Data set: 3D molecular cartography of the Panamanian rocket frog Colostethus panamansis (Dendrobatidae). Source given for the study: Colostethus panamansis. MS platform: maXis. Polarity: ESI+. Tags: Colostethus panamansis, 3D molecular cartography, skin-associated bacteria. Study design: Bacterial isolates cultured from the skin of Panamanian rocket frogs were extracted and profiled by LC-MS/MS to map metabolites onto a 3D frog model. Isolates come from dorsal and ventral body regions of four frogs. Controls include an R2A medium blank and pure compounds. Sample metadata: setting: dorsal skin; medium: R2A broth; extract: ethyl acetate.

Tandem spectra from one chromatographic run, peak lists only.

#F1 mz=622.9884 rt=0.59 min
287.948	5
289.941	6
329.958	4
331.954	9
351.958	10
393.970	23
395.967	5
413.976	13
415.973	13
455.986	19
457.983	6
475.996	21
477.988	37
478.989	5
540.005	100
541.010	12
558.016	33

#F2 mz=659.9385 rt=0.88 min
106.949	37
122.924	35
158.969	24
174.934	27
184.888	9
190.911	35
191.079	14
226.951	100
242.923	90
258.897	71
260.894	13
274.868	14
316.087	9
320.867	17
322.887	12
326.884	15
362.919	20
378.902	19
394.871	14
430.911	14
446.889	27
462.855	16

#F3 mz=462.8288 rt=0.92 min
106.952	14
122.925	100
124.922	20
126.920	7
158.962	11
174.940	10
176.931	5
190.911	36
191.075	16
200.857	4
242.031	4
242.924	16
242.965	4
258.897	7
260.898	8
328.081	5

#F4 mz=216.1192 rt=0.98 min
98.051	7
110.096	6
112.078	11
114.039	7
115.051	31
125.034	7
126.090	15
129.100	6
134.058	6
141.098	6
143.044	16
144.051	7
151.086	15
152.089	6
154.085	8
169.096	27
170.096	7
171.111	14
181.096	28
199.105	100
200.113	29
203.933	6

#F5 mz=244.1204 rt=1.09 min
112.088	6
115.053	18
120.078	7
123.090	7
132.068	7
139.087	19
140.072	34
155.080	42
157.098	35
165.102	7
167.079	35
184.106	11
185.038	7
185.091	100
185.954	6
198.130	7
202.103	7
209.095	21
214.129	11
227.033	7
227.098	7
228.108	9

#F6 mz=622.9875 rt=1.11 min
287.945	5
289.939	8
290.924	5
291.939	5
331.953	11
351.957	13
393.969	24
395.966	5
413.977	14
415.973	17
455.986	21
457.986	8
475.994	25
477.987	41
540.006	100
541.005	13
558.015	36

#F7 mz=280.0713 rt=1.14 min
101.130	6
104.109	16
118.083	4
129.061	4
154.058	7
157.986	6
162.106	4
184.065	4
201.051	5
215.102	5
216.974	4
221.017	100
244.922	9
245.918	6
262.933	22
263.907	6
263.934	6

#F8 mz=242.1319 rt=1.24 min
112.075	7
141.066	68
142.068	5
151.121	17
170.068	16
179.115	8
197.125	19
198.128	6
225.121	100
226.132	10

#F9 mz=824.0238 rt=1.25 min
200.137	22
203.052	100
365.091	4
622.030	6
623.021	5
644.015	22
645.022	5

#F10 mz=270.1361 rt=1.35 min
98.061	5
141.065	17
165.102	19
183.111	21
193.102	4
210.122	15
211.108	100
212.110	12

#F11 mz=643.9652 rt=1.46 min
264.019	36
277.111	27
308.894	28
403.107	36
411.005	27
461.906	40
517.750	44
602.017	100

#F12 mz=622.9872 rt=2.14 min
269.936	5
287.946	5
289.945	5
311.948	4
329.958	5
331.953	11
333.950	5
351.960	8
353.955	5
393.970	23
413.976	15
415.971	16
455.987	17
457.984	6
475.994	23
477.989	36
478.993	4
540.006	100
541.010	14
558.015	33

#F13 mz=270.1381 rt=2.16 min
141.066	12
165.102	10
165.126	6
166.108	5
180.065	4
182.132	6
183.104	5
210.130	5
211.081	5
211.108	100
212.108	15
214.869	4
256.979	14
258.979	6

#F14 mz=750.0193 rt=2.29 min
129.054	27
331.961	7
332.806	7
393.977	6
441.660	7
477.985	7
602.023	6
606.686	7
621.922	6
622.027	100
623.034	15
713.901	6
713.964	9
715.069	6

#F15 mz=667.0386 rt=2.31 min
477.991	4
540.015	12
622.029	100
623.032	13

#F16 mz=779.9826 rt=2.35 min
159.007	100
161.007	13
332.975	6
402.938	5
551.042	6
639.626	6
644.004	24
645.025	9
678.772	6
679.529	5
699.630	5

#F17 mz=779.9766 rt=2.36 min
95.010	12
159.008	100
160.012	21
160.998	10
338.991	5
503.881	5
512.812	6
520.132	5
627.229	7
644.011	13

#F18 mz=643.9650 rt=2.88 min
162.176	65
247.043	64
279.036	83
345.015	66
402.915	73
416.195	82
448.869	60
474.843	59
483.366	65
496.700	60
504.781	67
527.675	75
528.432	63
579.776	74
602.023	100

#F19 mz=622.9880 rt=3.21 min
245.937	4
269.934	5
287.945	5
289.943	8
290.927	4
329.957	5
331.953	13
351.958	10
352.951	4
353.956	5
373.963	4
393.969	28
413.975	17
415.972	16
455.985	22
457.981	8
475.992	22
477.989	37
540.005	100
541.008	13
558.017	30
559.015	4

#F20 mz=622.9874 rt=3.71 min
269.936	5
289.943	6
291.938	5
311.946	4
331.953	15
333.949	5
349.965	4
351.959	7
353.956	7
373.962	6
393.970	24
395.968	4
413.976	13
415.974	10
455.989	20
457.983	6
475.994	20
477.989	46
478.986	5
540.005	100
541.007	14
558.016	36

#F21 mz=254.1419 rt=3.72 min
125.069	25
140.101	5
150.093	6
167.116	30
184.837	7
194.130	22
195.111	100
196.118	16
201.009	7
209.144	5
220.940	5
234.944	10
240.967	10

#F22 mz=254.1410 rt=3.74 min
97.081	5
112.084	5
125.070	16
125.110	6
150.092	8
154.071	9
167.119	51
176.119	6
194.127	41
195.113	100
196.117	16
201.926	6
202.945	7
206.883	5
215.929	8
220.104	7
234.949	5

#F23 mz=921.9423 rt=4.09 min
273.016	100
301.076	62
469.761	79
539.515	100
675.146	61
677.959	91
702.594	68
703.883	76
738.687	68
756.008	60
790.001	70
791.009	79

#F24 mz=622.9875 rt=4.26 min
125.991	5
204.974	4
269.939	5
289.943	7
291.937	5
329.957	5
331.952	10
351.960	9
353.955	6
393.971	19
395.967	5
413.975	17
415.971	11
455.986	25
457.986	5
475.994	23
477.988	40
478.988	5
540.007	100
541.007	14
558.017	35

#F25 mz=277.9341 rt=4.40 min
109.083	7
177.979	7
179.033	7
182.903	6
193.140	8
203.938	6
208.908	6
226.914	19
237.921	7
239.949	11
242.959	7
243.924	7
244.921	22
245.923	13
260.968	13
261.931	8
261.979	7
262.832	6
262.934	100
263.930	8
264.930	15
265.133	7

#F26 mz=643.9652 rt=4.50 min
232.921	59
270.913	90
285.914	63
357.907	84
393.063	100
408.182	57
413.848	68
445.954	89
511.152	68
563.884	78
598.038	66
602.027	84

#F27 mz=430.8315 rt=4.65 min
98.979	14
136.928	19
154.939	10
172.951	35
190.962	41
208.975	7
216.897	8
234.901	19
252.918	23
270.930	100
276.861	7
285.891	7
288.944	5
323.888	8
326.201	6
327.027	10
341.903	9
350.855	7
350.892	13
430.830	7

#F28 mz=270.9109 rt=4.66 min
114.052	7
118.922	14
136.931	43
154.941	7
155.082	5
162.894	6
167.134	5
172.949	30
173.959	5
174.986	6
185.087	5
190.934	5
190.961	100
208.924	5
208.975	23
216.900	7
231.981	6
234.904	18
236.908	4
252.921	27
258.967	7
260.951	4

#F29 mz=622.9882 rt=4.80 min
269.936	5
287.946	5
289.944	6
290.925	6
309.953	5
329.956	6
331.953	13
351.959	10
352.943	4
353.957	6
393.971	25
413.975	18
415.972	14
455.987	23
457.982	7
475.994	24
477.988	42
478.987	5
540.005	100
541.007	13
558.016	39
559.020	4

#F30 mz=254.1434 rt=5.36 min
108.086	10
130.065	6
130.961	5
154.080	6
155.083	21
156.083	8
164.002	6
166.134	6
167.116	30
179.063	8
181.005	6
193.130	10
194.139	7
195.115	100
196.123	6
197.131	11
215.905	7
225.927	6
237.143	8
240.972	7

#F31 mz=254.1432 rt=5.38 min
107.050	5
109.066	5
118.063	6
121.103	5
125.074	10
150.102	5
155.082	10
167.118	28
186.935	4
194.134	12
195.112	100
196.112	13
197.127	5
204.944	6
217.961	7
220.103	5
227.874	5
234.948	5
239.147	6

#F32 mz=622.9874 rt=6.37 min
274.932	4
287.945	5
289.944	8
290.926	5
311.947	5
329.959	5
331.953	14
333.949	5
351.959	8
373.964	5
393.971	24
413.975	16
415.973	11
455.987	19
457.981	5
475.995	26
477.990	39
478.987	5
540.005	100
541.008	14
558.017	36
559.022	4

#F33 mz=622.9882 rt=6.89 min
269.938	4
289.942	7
329.956	5
331.952	12
333.951	4
351.959	10
353.959	4
393.970	20
395.965	4
413.976	12
415.971	14
455.987	21
457.982	6
475.993	22
477.990	40
540.006	100
541.008	11
558.015	29

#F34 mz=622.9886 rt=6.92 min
269.934	5
289.942	7
331.955	14
333.948	5
351.962	9
373.964	4
393.971	23
413.978	14
415.973	11
455.986	21
457.982	6
475.993	23
477.989	38
478.985	5
540.006	100
541.008	12
558.017	32
559.021	5

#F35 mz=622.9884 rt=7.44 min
269.936	5
287.948	4
289.942	10
290.926	5
329.955	5
331.952	13
333.948	5
351.960	8
353.957	6
393.970	22
413.976	14
415.971	17
455.988	20
457.985	7
475.994	23
477.988	41
478.989	5
540.005	100
541.008	14
558.017	34

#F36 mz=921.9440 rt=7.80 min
157.099	65
218.784	64
265.167	68
283.127	65
285.083	62
366.238	68
501.262	62
510.228	72
568.325	100
595.113	77
642.351	62
646.320	68
680.837	76
688.283	62
696.809	66
704.304	82
759.191	78
781.720	65
789.447	67
896.232	65
896.901	65
917.503	85

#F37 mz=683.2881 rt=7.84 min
133.037	10
155.080	34
169.129	12
171.080	11
189.082	10
227.110	12
229.148	14
243.107	10
260.123	10
268.130	29
286.135	36
287.150	10
343.161	15
366.130	15
427.706	10
430.192	48
511.250	14
527.244	100
528.245	26
531.252	11
584.285	14
680.306	11

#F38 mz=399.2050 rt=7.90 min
110.070	28
116.073	46
127.086	21
129.067	21
129.103	23
141.066	34
158.096	57
169.097	27
181.096	27
183.145	19
187.109	19
197.126	100
212.101	20
235.122	25
237.133	24
239.088	20
247.116	25
251.109	26
258.127	31
269.123	20
274.116	22
283.041	24

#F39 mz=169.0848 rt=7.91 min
96.043	14
96.079	10
98.033	10
98.061	41
102.058	11
110.040	10
115.999	11
124.044	9
124.075	13
133.014	49
135.009	30
141.102	33
142.099	9
146.960	11
149.045	17
151.024	100
152.023	15
152.092	9
153.018	20
153.072	18
154.076	16
167.058	12

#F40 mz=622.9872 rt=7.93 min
125.992	5
248.980	4
269.938	5
289.943	9
291.938	5
311.945	4
329.956	5
331.953	15
349.964	4
351.959	9
393.971	22
413.975	16
415.971	17
455.985	19
457.981	6
475.992	26
477.989	42
478.985	5
540.006	100
541.008	9
558.017	31
559.017	4

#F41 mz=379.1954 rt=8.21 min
121.066	6
151.075	31
183.148	5
220.129	6
229.153	100
230.156	10
231.146	7

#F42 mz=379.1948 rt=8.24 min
121.065	12
151.075	23
152.075	4
220.135	7
229.152	100
230.157	8
241.152	4

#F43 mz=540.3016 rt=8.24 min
98.059	11
126.055	9
151.075	8
167.116	9
183.147	55
195.110	9
211.144	47
212.143	8
217.080	7
225.127	7
229.148	9
233.146	7
283.177	9
308.199	16
310.201	8
312.196	8
330.204	48
331.208	7
366.177	8
427.253	100
428.252	30
466.135	8

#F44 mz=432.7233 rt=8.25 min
110.074	29
125.068	26
143.121	29
147.109	30
155.078	37
182.129	83
201.138	100
202.140	27
217.096	27
221.164	31
244.164	38
245.109	32
249.160	23
250.162	35
257.128	25
263.139	30
294.217	21
304.118	24
333.078	23
370.156	21
387.197	35
388.199	41

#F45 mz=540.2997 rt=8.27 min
136.074	7
137.083	7
155.077	11
180.108	8
183.149	93
211.145	29
212.142	9
215.101	8
229.150	15
233.149	13
268.126	8
279.126	13
283.105	19
296.166	9
308.201	11
330.199	40
337.123	8
344.184	8
351.211	8
365.115	7
427.254	100
428.256	19

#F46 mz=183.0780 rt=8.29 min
100.935	6
111.094	8
115.055	100
117.056	5
121.066	8
126.075	6
129.043	6
129.070	4
141.959	9
142.064	22
143.067	15
156.077	12
157.082	4
168.065	65
169.037	7
169.070	7
170.041	5
181.079	8

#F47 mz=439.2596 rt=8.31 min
126.056	5
183.148	10
211.144	9
229.155	100
230.158	16
326.206	68
327.210	15

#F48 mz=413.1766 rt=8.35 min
95.088	4
120.082	5
142.071	5
151.075	60
152.076	5
171.115	5
178.097	5
185.165	5
195.148	5
217.132	6
220.133	13
225.157	5
263.138	100
264.140	28
301.119	4

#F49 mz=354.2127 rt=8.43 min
98.097	47
144.103	5
167.153	100
168.156	11
176.071	4
183.185	5
195.150	44
223.143	16
257.185	21

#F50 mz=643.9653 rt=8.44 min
155.083	66
159.008	69
226.107	66
227.145	58
229.156	65
244.126	66
245.135	78
300.097	57
302.050	65
314.105	61
327.172	70
377.113	56
377.210	60
399.089	65
419.092	100
437.103	95
491.253	57
527.241	89
565.426	64
604.264	59
641.288	57
641.337	62

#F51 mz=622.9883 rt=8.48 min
289.941	8
291.937	5
331.954	11
351.961	7
353.952	6
373.966	5
391.973	5
393.970	24
413.977	13
415.973	11
455.986	20
457.982	5
475.993	23
477.988	37
540.006	100
541.007	12
558.017	30

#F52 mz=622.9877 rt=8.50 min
269.937	5
274.933	4
287.947	5
289.942	6
290.930	4
291.937	5
329.955	4
331.955	13
351.959	11
353.953	5
393.970	27
395.967	4
413.976	17
415.974	17
455.988	19
457.981	6
475.994	23
477.988	34
478.987	5
540.007	100
541.008	13
558.015	32

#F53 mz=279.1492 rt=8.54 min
103.057	30
120.079	100
121.081	13
136.091	7
166.082	7
173.075	8
179.104	6
184.090	7
186.044	8
186.096	8
201.041	8
204.953	6
207.976	7
218.109	6
223.139	7
231.070	8
233.070	9
240.123	7
245.893	8
257.055	6
262.092	12
262.930	20

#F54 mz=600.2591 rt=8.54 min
132.079	35
153.138	33
181.132	38
201.136	95
202.143	29
209.128	61
211.141	10
212.103	10
229.131	98
239.105	10
257.126	76
258.137	12
263.138	100
264.141	11
318.016	9
338.166	29
356.177	22
357.186	9
371.050	9
393.180	9
483.214	9
503.247	10

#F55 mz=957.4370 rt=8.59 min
217.117	9
226.118	15
314.171	100
315.171	20
316.176	6
406.211	11
434.202	35
435.207	8
436.257	12
524.316	5
531.254	10
616.343	8
617.344	5
644.344	23
645.337	7

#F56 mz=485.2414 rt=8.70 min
132.079	87
133.084	7
187.106	5
201.138	100
202.143	10
229.134	64
230.138	11
241.154	39
242.159	9
257.129	42
258.134	5
388.228	6

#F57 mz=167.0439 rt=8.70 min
114.950	10
116.059	9
122.058	12
131.035	10
133.011	76
134.010	8
138.994	8
140.023	10
149.041	11
151.023	100
152.025	27
165.027	11

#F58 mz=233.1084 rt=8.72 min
99.022	4
99.095	12
101.072	14
113.034	4
114.092	5
127.091	11
129.995	6
138.091	14
155.115	34
156.013	7
156.120	5
157.112	4
158.102	7
183.112	100
184.116	25
205.075	5
228.052	4

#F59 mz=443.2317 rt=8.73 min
183.112	62
183.145	4
184.109	5
211.143	100
212.146	15
231.115	11
233.127	42
251.135	9
252.132	4

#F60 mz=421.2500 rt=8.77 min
96.046	8
98.064	6
120.080	5
125.071	5
136.076	13
144.961	5
155.121	6
158.061	8
165.056	10
168.090	6
182.078	7
183.152	8
198.085	8
211.146	100
212.148	17
229.067	5
245.091	7
255.121	5
286.971	6
310.049	5
345.225	6
419.185	5
